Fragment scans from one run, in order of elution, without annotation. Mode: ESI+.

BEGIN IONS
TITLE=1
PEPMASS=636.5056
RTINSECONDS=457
80.9787 90
128.0031 79
161.1038 86
175.9616 92
181.9625 94
185.0982 83
194.0610 107
264.1584 86
269.1208 81
273.1772 195
273.1908 140
274.1887 86
279.2374 88
284.2147 112
296.2581 99
317.1353 101
323.1972 185
324.2021 84
327.1583 95
327.2281 332
327.3023 88
328.2325 119
332.2567 674
333.2575 275
334.2587 103
336.2506 999
337.2578 208
340.2238 123
343.2075 83
353.3112 119
358.2268 95
383.2138 83
589.2537 105
616.4554 107
633.3306 119
634.4472 88
END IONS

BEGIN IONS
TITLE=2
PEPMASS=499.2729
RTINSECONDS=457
80.0269 53
103.0723 55
135.0415 63
135.0786 68
139.0512 55
140.0645 53
150.1319 60
205.1212 100
229.2154 148
230.2309 60
248.1877 53
255.1471 58
262.9693 56
267.1649 147
273.1813 999
274.1784 245
282.7102 57
285.1752 127
287.1476 52
294.2021 57
303.1899 140
333.1685 55
338.1675 83
362.3069 69
362.3749 83
372.3075 52
380.3048 61
380.7938 58
382.2887 58
392.3114 60
413.3039 68
441.2220 73
496.3420 107
496.5479 59
496.6056 53
497.3616 80
END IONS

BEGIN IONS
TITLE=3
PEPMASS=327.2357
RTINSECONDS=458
108.9923 284
116.0319 278
127.1087 312
133.1701 305
156.0986 278
159.0867 257
163.1513 284
171.1088 305
175.1046 312
182.8710 319
195.1688 278
198.1383 423
199.7833 292
217.9897 368
243.0826 264
247.1081 278
249.1804 409
252.9804 284
257.0421 319
261.1172 222
267.1661 312
269.9376 243
280.2459 250
289.1783 271
298.2852 298
300.1374 284
308.2632 312
313.1781 250
317.7522 375
323.1854 250
325.1547 409
325.2107 999
END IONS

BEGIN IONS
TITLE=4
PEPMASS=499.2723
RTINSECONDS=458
70.9208 101
131.1042 93
145.1144 112
159.1118 88
167.0871 90
203.1024 92
205.1207 93
229.2165 181
236.1786 110
250.1773 84
260.3006 82
273.1803 999
273.7048 189
274.7030 81
275.1829 147
283.2022 82
285.1667 106
286.1604 95
300.1822 81
335.1879 115
337.1471 145
365.3816 88
371.2990 97
371.7674 88
371.8018 88
372.1884 90
380.3065 101
380.7066 90
380.7935 92
386.7493 82
396.2354 82
413.2917 88
419.3218 82
495.3801 92
497.3693 128
499.2660 260
END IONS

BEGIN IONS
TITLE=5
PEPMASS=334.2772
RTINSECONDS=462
62.9158 157
77.0847 166
82.9082 173
97.0154 144
106.0742 126
107.0872 267
121.0939 160
135.1249 141
147.0171 129
149.1437 154
159.1144 157
168.9601 144
171.8751 160
179.0054 182
183.1269 154
184.9818 144
211.2172 144
216.2156 135
216.9977 122
227.0411 138
246.1268 138
261.8249 129
282.7169 141
283.1521 129
296.8812 129
304.7685 151
312.1647 135
317.1779 122
332.2125 132
332.2532 999
END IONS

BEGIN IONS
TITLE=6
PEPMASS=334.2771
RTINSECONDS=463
92.0639 67
105.0294 39
112.9887 40
129.9674 41
133.0623 47
135.9800 47
140.9847 49
141.0178 46
142.9863 51
145.0163 51
156.1336 51
159.8257 40
174.9896 55
177.1173 46
178.1279 41
182.0728 44
193.1363 39
194.0002 40
200.0087 44
200.2113 42
221.1158 42
221.1512 51
225.0487 47
227.0472 45
246.2300 42
256.1784 40
256.2612 54
266.0770 46
273.1781 41
292.2666 51
295.1932 45
313.7704 69
317.3199 47
332.1471 55
332.2584 381
334.2726 999
END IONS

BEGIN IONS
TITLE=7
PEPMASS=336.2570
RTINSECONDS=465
103.9003 166
108.9861 141
110.9773 170
112.0112 127
131.8528 192
139.9774 192
146.9760 152
161.1265 159
167.0177 192
167.9784 185
168.0197 174
177.0139 148
181.0027 156
227.0560 156
233.1512 163
256.2737 152
261.1522 138
271.7095 199
277.1365 141
278.2366 145
287.9207 145
288.1977 163
313.2310 134
318.2491 138
319.3009 166
320.3045 145
333.2629 134
334.0408 159
334.2735 999
END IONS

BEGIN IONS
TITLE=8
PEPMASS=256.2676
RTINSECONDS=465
100.0796 999
115.9633 642
116.1048 642
133.0989 839
136.0332 874
156.0762 892
169.0144 749
170.0950 767
174.9651 785
175.9352 749
182.0887 821
187.1590 999
189.1628 874
197.0277 696
201.1169 964
202.1363 785
216.1717 678
231.0530 821
240.2609 678
END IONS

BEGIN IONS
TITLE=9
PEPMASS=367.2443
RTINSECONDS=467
97.0976 693
98.9617 717
136.0353 517
141.1735 482
145.1022 999
150.1779 599
155.9467 435
158.0990 599
171.9896 552
172.1180 681
172.9907 799
180.8712 494
187.0008 599
228.1396 552
239.1389 458
240.7667 470
252.0439 505
283.1382 917
284.1437 529
285.1477 517
291.1645 505
301.1479 505
303.1891 447
309.2104 494
316.1820 552
321.3057 588
325.0481 505
325.2188 505
326.8230 447
327.2206 741
327.2909 470
337.8998 458
338.2584 681
347.2375 623
355.6882 435
365.2707 470
END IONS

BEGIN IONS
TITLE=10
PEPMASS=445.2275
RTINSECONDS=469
90.9726 292
122.0570 306
147.0818 292
172.1357 277
184.0783 336
203.1813 306
259.1485 394
281.1522 270
289.7058 321
314.8314 372
319.1436 277
328.2311 263
332.2673 277
333.2548 314
334.0582 306
357.4238 314
364.2935 365
367.2391 999
368.2432 306
370.2410 350
385.1489 270
422.8411 350
423.0663 292
442.2568 372
443.2643 481
443.3386 255
END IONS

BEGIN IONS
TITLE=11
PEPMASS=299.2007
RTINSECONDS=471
97.0980 68
113.0523 90
124.1220 70
136.8192 77
138.9834 87
139.1430 82
141.1291 71
142.0873 233
143.0888 68
150.1443 75
161.0991 99
173.1223 140
192.1752 94
199.2188 73
202.0972 70
202.8788 75
203.7642 83
206.1633 71
215.0908 97
219.0964 75
220.2084 70
237.2202 78
238.2128 68
238.2323 179
240.1319 82
240.2275 73
248.0575 83
254.1885 77
255.2235 75
264.1654 83
276.3355 88
283.2498 71
296.2579 119
297.1836 70
297.2610 277
299.1973 999
END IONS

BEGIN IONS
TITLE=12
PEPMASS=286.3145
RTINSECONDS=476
107.0852 61
140.0388 65
222.8625 54
258.1062 75
263.9033 68
268.3073 51
273.2836 58
284.2949 71
284.3311 91
286.3108 999
END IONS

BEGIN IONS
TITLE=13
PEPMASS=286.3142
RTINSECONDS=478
46.0222 77
95.0942 74
111.1201 83
124.0289 97
137.1336 62
139.1546 62
154.1654 72
154.8333 93
155.0835 77
179.2028 67
183.0382 77
203.1764 79
214.1693 65
228.0651 77
228.0892 100
236.0800 99
241.0826 85
242.0848 86
243.2401 92
247.0115 67
253.0916 62
268.2925 79
284.2881 139
284.3258 65
286.3110 999
END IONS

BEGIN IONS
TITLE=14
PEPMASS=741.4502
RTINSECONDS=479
97.0684 95
111.0676 66
187.2164 63
252.2405 56
268.2728 56
279.0913 73
285.1888 65
295.8296 59
296.7202 55
324.2063 65
335.8207 71
336.2529 999
336.9831 56
337.0864 58
337.2531 191
337.3010 63
338.2520 69
338.2813 63
348.2505 305
348.9204 62
359.2941 56
373.2070 62
398.1477 56
400.7252 60
413.2728 60
414.2783 71
422.1431 62
425.2237 58
428.1724 201
429.1927 95
430.1776 587
431.1738 80
431.1878 82
433.9064 56
490.1519 66
699.3628 58
END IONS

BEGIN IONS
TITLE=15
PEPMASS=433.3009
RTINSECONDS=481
53.9463 69
110.1191 71
124.0484 69
150.9252 71
155.0533 76
163.1460 86
164.1542 67
176.1488 79
177.1063 67
178.1407 87
182.1180 72
208.0963 71
214.1774 77
226.9452 89
229.0844 74
232.0520 64
237.0993 64
253.7784 89
290.0754 69
295.2324 91
304.2574 71
321.2411 79
325.4034 67
327.1865 69
333.2696 96
346.0443 76
348.2499 381
349.2463 89
350.2614 126
361.1100 67
367.2436 69
412.2478 65
421.9007 81
430.1762 999
431.1781 489
431.3326 71
END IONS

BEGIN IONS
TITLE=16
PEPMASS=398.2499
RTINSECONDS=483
51.9724 60
100.1137 46
119.9253 45
144.9877 60
148.1222 46
163.1466 46
185.1635 46
227.1644 51
229.1184 67
249.1848 80
250.1841 54
273.2606 44
293.1897 44
298.1277 47
299.1875 41
317.1925 54
321.2533 45
321.9743 75
322.7246 71
323.1896 50
336.6656 64
338.9554 57
339.1973 56
350.3460 61
357.1248 50
357.1887 49
361.3041 50
364.0786 55
364.2850 54
395.3374 46
396.1667 49
398.2444 999
END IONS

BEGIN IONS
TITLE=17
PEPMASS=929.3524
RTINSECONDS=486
280.1186 73
281.9670 68
292.1975 93
317.1556 83
317.2221 68
318.2426 83
330.7019 80
343.1972 66
344.1990 71
347.1370 80
348.2474 137
349.2404 136
354.2293 81
362.8438 78
366.6790 66
427.6674 68
454.6939 71
454.7873 68
463.1440 68
474.3060 127
476.1622 999
476.2951 73
477.1627 173
478.1820 85
486.3549 95
492.1393 71
496.5643 78
503.1719 71
514.4081 66
523.3116 75
535.2877 70
606.9096 80
621.4053 68
628.7642 73
669.4348 75
927.5291 73
END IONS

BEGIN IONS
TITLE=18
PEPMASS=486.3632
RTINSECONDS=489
109.0609 253
119.0766 253
126.0382 271
133.1012 313
183.0622 229
191.1054 999
192.1113 325
221.1363 247
229.1180 229
245.1567 235
251.1952 295
293.1415 271
318.2411 861
319.2373 403
321.7310 319
327.2411 235
332.6964 319
349.2024 235
359.2221 259
383.1375 229
400.2787 277
406.1854 259
408.7083 265
412.3172 241
412.3779 283
413.2667 903
416.2831 325
418.2874 301
424.1856 241
428.1804 235
431.1742 259
445.3017 235
459.0299 277
471.4226 241
484.3132 325
484.3653 247
END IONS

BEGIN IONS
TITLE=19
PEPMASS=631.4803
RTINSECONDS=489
269.1502 30
296.2642 31
323.7761 32
325.2728 77
327.2292 999
328.2316 313
328.9029 34
330.2434 37
338.2627 31
345.2424 188
346.2417 41
462.7514 31
END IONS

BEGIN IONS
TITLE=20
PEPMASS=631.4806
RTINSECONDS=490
130.0105 46
156.9129 38
169.1568 45
175.0653 43
182.0754 39
205.0900 47
206.1516 41
226.9504 41
258.3170 40
272.2677 46
282.8108 63
291.1686 44
297.1660 43
297.2655 39
303.0305 40
313.1995 49
319.2620 49
325.2139 136
325.2783 66
326.2095 62
327.2294 999
328.2348 154
329.1703 49
329.2337 47
336.2525 38
345.2386 104
346.2480 52
349.2106 57
352.1696 48
357.2673 41
400.2073 41
400.2431 56
441.8941 39
538.4593 41
588.2786 52
631.4742 176
END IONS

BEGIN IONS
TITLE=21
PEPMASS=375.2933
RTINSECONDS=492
95.0455 123
105.0691 118
109.1066 112
115.1054 115
123.1215 160
127.1600 131
128.0616 118
131.0836 136
135.1127 107
140.0503 115
142.0811 115
143.0836 115
158.9767 107
159.0841 128
160.9749 110
165.0736 126
170.7990 133
174.9965 118
177.1674 115
184.9221 131
185.0520 160
195.1075 110
196.0231 120
207.1841 175
267.7413 139
277.1790 131
281.1026 112
287.0634 112
315.2628 999
316.2654 398
327.3704 110
333.1391 115
334.1024 115
334.2298 128
337.2163 136
343.2367 162
END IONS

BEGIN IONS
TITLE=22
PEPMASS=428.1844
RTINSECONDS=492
121.1004 213
122.0623 453
138.1443 219
149.1336 245
156.0562 255
158.9611 203
167.1410 229
172.2065 245
181.1579 213
181.1793 292
203.0597 208
206.1341 219
208.2052 266
212.1757 474
223.1889 229
235.1702 203
237.0571 224
254.0672 312
294.2429 219
318.2384 198
319.1953 208
319.2331 203
322.2056 193
327.2339 468
328.2195 213
339.2111 250
347.2731 286
348.2505 999
349.2505 526
359.1765 198
380.7956 193
386.1999 224
403.0025 281
407.2005 203
413.9957 229
424.4722 224
END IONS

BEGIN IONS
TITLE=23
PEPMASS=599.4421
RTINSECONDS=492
136.0795 59
164.1059 52
202.0626 72
208.2282 54
209.1252 54
213.1274 65
215.0902 55
231.0647 51
249.0797 54
259.1014 51
264.1516 51
290.2893 64
303.2136 58
310.2334 60
318.2411 65
318.2808 56
319.1924 410
319.2423 78
320.1985 211
320.2483 59
321.1924 86
321.2242 60
323.1833 117
325.2116 54
326.2838 52
337.2020 767
338.2079 220
343.2035 55
346.2705 54
430.1949 64
473.2994 65
485.2022 87
568.6720 58
596.4492 56
597.3415 999
599.4383 104
END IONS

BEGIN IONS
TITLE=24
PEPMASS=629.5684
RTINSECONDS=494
306.2763 408
307.2798 121
325.2105 95
346.2710 999
347.2752 314
349.2179 40
627.4389 49
END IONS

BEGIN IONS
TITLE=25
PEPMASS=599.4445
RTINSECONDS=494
130.0852 85
139.0745 79
187.0418 71
226.9659 70
227.1458 93
249.1456 63
264.1678 62
271.1486 71
285.3018 73
296.2585 70
297.2581 74
299.1897 62
300.0302 74
306.2757 258
317.2090 65
318.2431 252
319.0944 66
319.1889 244
320.0906 71
320.1959 85
320.2555 137
321.2203 102
322.1949 71
323.1943 133
325.2010 82
337.2045 310
338.2090 66
363.1554 83
401.1388 73
461.1842 133
540.2610 68
561.3677 65
596.8040 86
597.3376 999
597.4314 68
599.4368 71
END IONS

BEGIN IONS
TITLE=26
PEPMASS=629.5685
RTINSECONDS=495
306.2759 588
307.2769 79
346.2718 999
347.2748 331
348.2255 43
349.1634 30
349.2134 65
END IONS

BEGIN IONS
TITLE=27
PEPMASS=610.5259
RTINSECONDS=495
109.0652 63
109.1026 78
142.0851 138
158.9588 68
165.1301 74
184.0789 72
200.7834 65
233.1878 83
237.2934 59
243.8560 72
248.7347 79
251.1963 140
252.2151 55
257.0295 59
258.2178 61
269.2189 75
282.2788 63
284.3021 68
286.1978 57
294.9230 56
303.2383 63
304.0845 55
306.2782 277
306.3271 85
307.2828 115
308.2704 72
320.3867 65
324.1990 55
324.2890 999
325.2097 267
325.2919 589
326.2880 151
327.2277 80
328.2335 72
330.2761 64
607.3873 59
END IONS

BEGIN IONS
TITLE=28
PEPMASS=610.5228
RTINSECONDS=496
109.1012 98
111.0811 120
134.1460 86
143.0888 104
156.0940 84
205.1273 102
231.1292 84
242.2151 102
264.1621 110
269.1181 106
284.0844 90
285.0177 90
296.0216 94
296.2648 82
298.1175 92
306.2775 304
307.2792 277
312.2849 86
324.2474 92
324.2889 999
325.2129 171
325.2905 414
326.2251 116
326.2791 98
327.2300 314
328.1208 86
336.2430 84
355.1718 90
378.8961 98
480.2582 100
493.2726 84
559.2349 92
562.3271 96
599.2491 149
607.4226 104
608.4580 96
END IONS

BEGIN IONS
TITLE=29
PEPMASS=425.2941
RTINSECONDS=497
78.0647 189
105.0713 319
122.0552 181
157.1025 218
164.0119 189
175.9275 176
182.1964 269
194.0806 222
199.1203 231
220.9383 159
239.0332 218
247.0302 176
268.2533 210
288.9211 214
297.2588 189
308.7215 172
310.1078 181
310.2480 159
313.2032 193
320.2124 210
327.3027 222
334.1650 231
341.2602 206
343.1378 159
346.2718 999
347.2796 344
348.2717 348
362.0647 202
364.4430 159
381.7485 197
386.2021 176
387.2044 155
397.2230 206
403.2231 159
423.2643 302
423.7108 181
END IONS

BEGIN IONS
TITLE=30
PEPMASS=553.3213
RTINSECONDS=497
58.9317 50
123.1151 40
159.1160 48
171.0440 75
172.0449 44
183.1540 52
187.0313 45
202.0572 51
215.0628 40
216.0676 41
226.9394 39
227.1283 40
229.0841 40
244.2043 49
249.1682 39
267.1267 43
287.1449 49
297.2451 39
301.1377 45
303.0202 41
303.1207 46
324.2924 39
328.1674 41
348.1885 46
381.1771 38
415.9872 38
441.1956 94
453.1819 41
476.3708 44
481.2102 41
483.3244 44
514.2283 43
515.3043 42
518.8206 43
535.3422 49
553.3160 999
END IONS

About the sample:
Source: Cyanobacteria
Instrument: maXis
This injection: method: maXis instrument
Title: Cyanobacterial collection Plate31
MassIVE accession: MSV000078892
